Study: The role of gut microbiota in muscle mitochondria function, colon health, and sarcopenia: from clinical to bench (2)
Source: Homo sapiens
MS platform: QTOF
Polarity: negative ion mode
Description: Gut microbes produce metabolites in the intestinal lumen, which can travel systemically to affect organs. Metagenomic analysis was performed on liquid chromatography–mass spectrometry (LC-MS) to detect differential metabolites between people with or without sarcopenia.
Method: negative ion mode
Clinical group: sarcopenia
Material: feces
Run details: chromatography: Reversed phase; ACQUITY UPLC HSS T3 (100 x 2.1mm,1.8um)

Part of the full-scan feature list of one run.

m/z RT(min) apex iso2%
641.272 5.29 4.2e2 -
257.138 5.29 3.5e2 -
188.072 5.30 1.0e3 -
373.185 5.30 7.2e2 -
113.097 5.30 5.7e2 -
441.244 5.30 2.7e2 -
127.077 5.30 5.4e2 -
307.072 5.30 4.4e2 -
674.330 5.30 4.2e2 -
656.326 5.30 3.7e2 -
357.190 5.30 2.9e2 -
405.263 5.31 8.6e2 -
157.087 5.31 5.2e2 -
276.039 5.32 9.5e2 -
421.259 5.33 5.3e2 -
289.192 5.33 4.3e2 -
359.206 5.33 3.2e2 -
327.217 5.34 4.0e2 -
231.064 5.35 1.4e3 -
321.110 5.35 5.4e2 -
222.830 5.35 4.7e2 -
313.164 5.35 3.9e2 -
122.894 5.35 2.3e2 -
657.347 5.35 1.4e3 -
164.836 5.35 1.2e3 -
234.037 5.35 9.1e2 -
479.263 5.35 8.9e2 -
307.050 5.35 8.4e2 -
207.019 5.35 6.1e2 -
310.024 5.35 5.9e2 -
411.196 5.35 5.2e2 -
309.902 5.35 4.8e2 -
428.209 5.35 3.9e2 -
511.325 5.36 5.1e2 -
311.898 5.36 4.6e2 -
487.282 5.36 4.3e2 -
341.196 5.36 3.9e2 -
363.941 5.36 3.1e2 -
698.409 5.37 7.7e2 -
673.342 5.37 7.0e2 -
